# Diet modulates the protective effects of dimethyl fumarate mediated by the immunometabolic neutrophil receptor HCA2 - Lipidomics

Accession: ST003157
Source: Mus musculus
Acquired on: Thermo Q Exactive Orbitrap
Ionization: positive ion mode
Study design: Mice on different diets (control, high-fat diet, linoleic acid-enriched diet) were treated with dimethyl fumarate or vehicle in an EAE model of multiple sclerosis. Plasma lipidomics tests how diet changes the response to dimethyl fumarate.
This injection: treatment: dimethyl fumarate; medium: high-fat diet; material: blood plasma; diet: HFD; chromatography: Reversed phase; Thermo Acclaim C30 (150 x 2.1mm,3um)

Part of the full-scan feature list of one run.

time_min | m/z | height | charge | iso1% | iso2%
16.71 | 622.612 | 3.7e6 | 1 | 44 | -
16.71 | 810.637 | 2.2e6 | 1 | 60 | -
16.71 | 874.665 | 1.4e6 | 1 | 50 | -
16.71 | 654.639 | 1.3e6 | 1 | 48 | -
16.71 | 870.692 | 1.1e6 | 1 | 57 | 16
16.71 | 586.591 | 8.9e5 | 1 | 43 | -
16.71 | 1335.175 | 7.7e5 | 1 | 96 | -
16.71 | 519.440 | 7.5e5 | - | - | -
16.71 | 1491.311 | 6.6e5 | - | - | -
16.71 | 784.620 | 6.1e5 | 1 | 43 | -
16.71 | 491.408 | 4.8e5 | - | - | -
16.71 | 772.658 | 4.5e5 | - | - | -
16.71 | 832.618 | 4.4e5 | 1 | 46 | -
16.71 | 669.617 | 3.5e5 | - | - | -
16.71 | 671.556 | 2.5e5 | - | - | -
16.71 | 854.601 | 2.4e5 | - | - | -
16.71 | 1127.625 | 2.2e5 | - | - | -
16.71 | 942.652 | 2.1e5 | - | - | -
16.71 | 935.649 | 2.0e5 | - | - | -
16.76 | 1459.285 | 4.1e6 | 1 | 102 | 50
16.76 | 1630.389 | 4.1e6 | 1 | 108 | 58
16.76 | 973.655 | 3.7e6 | 1 | 55 | 17
16.76 | 1041.643 | 2.4e6 | 1 | 49 | 21
16.76 | 1245.026 | 2.2e6 | 2 | 167 | -
16.76 | 922.658 | 1.9e6 | 1 | 46 | 12
16.76 | 1279.020 | 1.7e6 | 2 | 124 | -
16.76 | 818.662 | 1.7e6 | 1 | 53 | 21
16.76 | 838.182 | 1.7e6 | 1 | 24 | -
16.76 | 853.652 | 1.5e6 | 1 | 65 | 25
16.76 | 1720.357 | 1.5e6 | 1 | 119 | -
16.76 | 919.684 | 1.2e6 | - | - | -
16.76 | 895.638 | 1.1e6 | 1 | 57 | 39
16.76 | 778.606 | 1.1e6 | 1 | 43 | -
16.76 | 1313.015 | 8.7e5 | 2 | 157 | -
16.76 | 797.690 | 7.3e5 | 1 | 47 | -
16.76 | 1055.658 | 7.3e5 | 1 | 60 | -
16.76 | 990.646 | 7.1e5 | 1 | 36 | -
16.76 | 1314.519 | 6.7e5 | - | - | -
16.76 | 987.673 | 6.6e5 | 1 | 62 | -
16.76 | 872.175 | 6.6e5 | - | - | -
16.76 | 1347.009 | 6.5e5 | 2 | 122 | -
16.76 | 963.626 | 5.9e5 | 1 | 54 | 33
16.76 | 906.170 | 5.0e5 | - | - | -
16.76 | 939.660 | 4.6e5 | 2 | 70 | -
16.76 | 840.643 | 4.4e5 | 1 | 42 | -
16.76 | 1058.631 | 4.1e5 | 1 | 69 | -
16.76 | 1530.263 | 3.8e5 | - | - | -
16.76 | 1275.008 | 3.7e5 | - | - | -
16.76 | 1287.520 | 3.6e5 | - | - | -
16.76 | 1389.996 | 3.5e5 | - | - | -
16.76 | 1322.010 | 3.2e5 | - | - | -
16.76 | 1687.368 | 3.2e5 | - | - | -
16.76 | 892.673 | 3.1e5 | - | - | -
16.76 | 836.615 | 2.8e5 | - | - | -
16.76 | 1380.999 | 2.6e5 | 2 | 210 | -
16.80 | 629.547 | 3.2e6 | 1 | 41 | 6
16.80 | 877.726 | 1.6e6 | 1 | 49 | 15
16.80 | 1109.631 | 1.4e6 | 1 | 56 | 18
16.80 | 912.764 | 9.7e5 | 1 | 64 | -
16.80 | 1733.414 | 8.4e5 | 1 | 92 | -
16.80 | 904.715 | 8.2e5 | 1 | 63 | -
16.80 | 1177.618 | 8.2e5 | 1 | 44 | 22
16.80 | 624.591 | 7.5e5 | 1 | 58 | -
16.80 | 1024.770 | 6.8e5 | 1 | 80 | -
16.80 | 589.553 | 6.6e5 | 1 | 33 | -
16.80 | 866.658 | 6.5e5 | 1 | 50 | -
16.80 | 937.606 | 5.6e5 | 1 | 61 | -
16.80 | 874.747 | 5.5e5 | 1 | 44 | -
16.80 | 1123.648 | 5.3e5 | 1 | 53 | -
16.80 | 815.574 | 5.0e5 | - | - | -
16.80 | 1031.613 | 4.1e5 | 1 | 64 | 54
16.80 | 974.156 | 3.8e5 | - | - | -
16.80 | 607.564 | 3.6e5 | - | - | -
16.80 | 1191.634 | 3.6e5 | 1 | 66 | -
16.80 | 1251.153 | 3.4e5 | 1 | 89 | -
16.80 | 921.712 | 2.7e5 | - | - | -
16.80 | 1191.778 | 2.6e5 | - | - | -
16.80 | 899.651 | 2.5e5 | - | - | -
16.80 | 1042.144 | 2.5e5 | - | - | -
16.80 | 1355.509 | 2.4e5 | - | - | -
16.80 | 804.550 | 2.4e5 | - | - | -
16.85 | 828.682 | 4.4e6 | 1 | 62 | 18
16.85 | 844.677 | 2.5e6 | 1 | 53 | 15
16.85 | 1126.620 | 3.0e5 | - | - | -
16.85 | 1099.603 | 2.9e5 | 1 | 64 | -
16.85 | 1194.609 | 2.5e5 | - | - | -
16.85 | 1007.647 | 2.2e5 | 2 | 128 | -
16.85 | 1208.806 | 2.1e5 | 1 | 54 | -
16.88 | 917.719 | 3.1e6 | 1 | 64 | -
16.88 | 998.756 | 1.1e6 | 1 | 62 | -
16.88 | 933.694 | 3.3e5 | 1 | 78 | -
16.88 | 1245.604 | 3.2e5 | 1 | 100 | -
16.88 | 937.743 | 3.0e5 | 1 | 67 | -
16.91 | 794.687 | 1.1e7 | 1 | 55 | 16
16.91 | 1649.371 | 2.5e6 | 1 | 99 | 61
16.91 | 1646.369 | 7.8e5 | 1 | 114 | 61
16.91 | 679.563 | 4.9e5 | 1 | 39 | -
16.91 | 954.786 | 2.2e5 | 1 | 76 | -
16.94 | 812.698 | 9.0e6 | 1 | 51 | 15
16.94 | 632.634 | 4.9e6 | 1 | 50 | 12
16.94 | 786.638 | 1.2e6 | 1 | 48 | -
16.94 | 614.623 | 7.7e5 | 1 | 44 | -
16.94 | 902.664 | 5.9e5 | 1 | 59 | -
16.94 | 1038.642 | 3.1e5 | 1 | 63 | -
16.94 | 645.621 | 2.8e5 | - | - | -
16.94 | 1174.616 | 2.0e5 | - | - | -
16.94 | 842.695 | 1.9e5 | 1 | 56 | -
16.97 | 920.312 | 5.1e6 | 1 | 88 | 80
16.97 | 891.704 | 4.5e5 | 1 | 68 | -
16.97 | 863.669 | 2.5e5 | 1 | 65 | -
16.97 | 1190.825 | 2.2e5 | - | - | -
16.97 | 1106.629 | 2.1e5 | - | - | -
16.97 | 881.717 | 2.1e5 | - | - | -
17.00 | 670.611 | 2.2e6 | 1 | 49 | -
17.00 | 630.619 | 9.7e5 | 1 | 49 | -
17.00 | 650.645 | 8.1e5 | 1 | 43 | -
17.00 | 648.630 | 5.0e5 | 1 | 46 | -
17.00 | 950.758 | 2.2e5 | 1 | 55 | -
17.03 | 672.627 | 9.8e5 | 1 | 44 | 9
17.03 | 916.676 | 5.4e5 | 1 | 55 | 18
17.06 | 894.696 | 5.1e6 | 1 | 58 | 22
17.06 | 841.720 | 4.3e5 | 1 | 47 | -
17.06 | 739.585 | 4.1e5 | 1 | 48 | 14
17.06 | 734.630 | 2.8e5 | 1 | 54 | -
17.06 | 984.666 | 2.0e5 | 1 | 57 | 28
17.09 | 765.602 | 2.6e6 | 1 | 51 | 13
17.09 | 760.647 | 2.1e6 | 1 | 49 | 14
17.09 | 1000.776 | 1.0e6 | 1 | 67 | 25
17.09 | 599.505 | 3.4e5 | 1 | 45 | -
17.09 | 781.578 | 3.2e5 | - | - | -
17.12 | 665.552 | 2.0e5 | 1 | 44 | -
17.18 | 646.613 | 1.4e6 | 1 | 47 | 9
17.18 | 624.631 | 9.1e5 | 1 | 46 | 10
17.18 | 606.620 | 2.3e5 | 1 | 46 | -
17.21 | 1054.301 | 4.9e5 | 1 | 98 | 100
17.21 | 684.629 | 3.3e5 | 1 | 47 | -
17.24 | 915.708 | 8.8e5 | 1 | 57 | -
17.24 | 910.753 | 3.4e5 | 1 | 54 | -
17.24 | 701.549 | 2.3e5 | 1 | 50 | -
17.27 | 747.631 | 3.2e5 | 1 | 53 | -
17.30 | 870.697 | 5.0e6 | 1 | 57 | 17
17.30 | 892.678 | 5.4e5 | 1 | 58 | -
17.30 | 819.724 | 2.9e5 | 1 | 19 | -
17.30 | 769.613 | 2.9e5 | 1 | 55 | 23
17.30 | 840.706 | 2.1e5 | - | - | -
17.30 | 960.667 | 2.0e5 | 1 | 65 | 23
17.32 | 976.775 | 4.0e5 | 1 | 60 | 24
17.32 | 733.613 | 3.8e5 | 1 | 57 | -
17.32 | 866.700 | 3.0e5 | - | - | -
17.32 | 751.625 | 2.7e5 | 1 | 45 | -
17.32 | 773.605 | 2.4e5 | 1 | 54 | 17
17.35 | 690.638 | 2.2e6 | 1 | 43 | 12
17.35 | 668.656 | 1.8e6 | 1 | 47 | 12
17.35 | 650.646 | 2.9e5 | 1 | 44 | 27
17.35 | 986.759 | 2.3e5 | 1 | 72 | -
17.38 | 658.612 | 1.2e7 | 1 | 45 | 10
17.38 | 618.619 | 5.1e6 | 1 | 45 | 10
17.38 | 636.630 | 2.5e6 | 1 | 46 | 11
17.38 | 1294.235 | 6.7e5 | 1 | 89 | 46
17.38 | 600.609 | 5.3e5 | 1 | 46 | 11
17.38 | 674.586 | 3.0e5 | 1 | 57 | 16
17.41 | 867.706 | 4.1e5 | 1 | 57 | -
17.44 | 705.581 | 3.3e5 | 1 | 50 | -
17.48 | 829.718 | 4.0e6 | 1 | 52 | 15
17.48 | 917.722 | 1.6e6 | 1 | 62 | -
17.48 | 912.768 | 1.2e6 | 1 | 61 | -
17.48 | 765.602 | 8.6e5 | 1 | 48 | 14
17.48 | 851.700 | 8.2e5 | 1 | 52 | -
17.48 | 760.647 | 5.9e5 | 1 | 54 | 14
17.48 | 791.617 | 3.1e5 | 1 | 56 | 16
17.48 | 786.661 | 2.1e5 | - | - | -
17.54 | 848.697 | 5.9e5 | 1 | 56 | 17
17.56 | 707.595 | 2.9e5 | 1 | 45 | -
17.56 | 858.692 | 2.5e5 | 1 | 63 | -
17.62 | 893.722 | 1.6e6 | 1 | 62 | -
17.62 | 647.560 | 5.3e5 | 1 | 43 | 9
17.62 | 962.758 | 4.0e5 | 1 | 67 | 22
17.62 | 984.740 | 2.7e5 | 1 | 63 | -
17.62 | 1006.724 | 1.9e5 | 1 | 64 | -
17.65 | 919.737 | 3.9e6 | 1 | 62 | -
17.65 | 689.570 | 2.2e6 | 1 | 46 | 11
17.65 | 879.745 | 1.5e6 | 1 | 59 | -
17.65 | 914.782 | 1.1e6 | 1 | 58 | -
17.65 | 634.650 | 6.2e5 | 1 | 41 | -
17.65 | 853.730 | 5.1e5 | 1 | 64 | -
17.65 | 888.767 | 4.3e5 | 1 | 55 | -
17.65 | 935.710 | 3.4e5 | 1 | 54 | -
17.65 | 988.775 | 3.2e5 | 1 | 60 | -
17.65 | 656.632 | 3.2e5 | 1 | 56 | -
17.65 | 467.410 | 2.8e5 | 1 | 37 | -
17.65 | 705.545 | 2.1e5 | 1 | 49 | -
17.65 | 956.805 | 2.1e5 | 1 | 64 | 24
17.68 | 994.332 | 2.0e6 | 1 | 97 | 85
17.68 | 684.615 | 1.4e6 | 1 | 43 | 12
17.68 | 493.426 | 3.4e5 | 1 | 39 | -
17.68 | 904.716 | 1.9e5 | 1 | 57 | -
17.71 | 715.586 | 3.5e6 | 1 | 45 | 12
17.71 | 710.630 | 2.4e6 | 1 | 46 | 13
17.71 | 911.674 | 8.8e5 | 1 | 65 | -
17.71 | 906.720 | 8.7e5 | 1 | 57 | 27
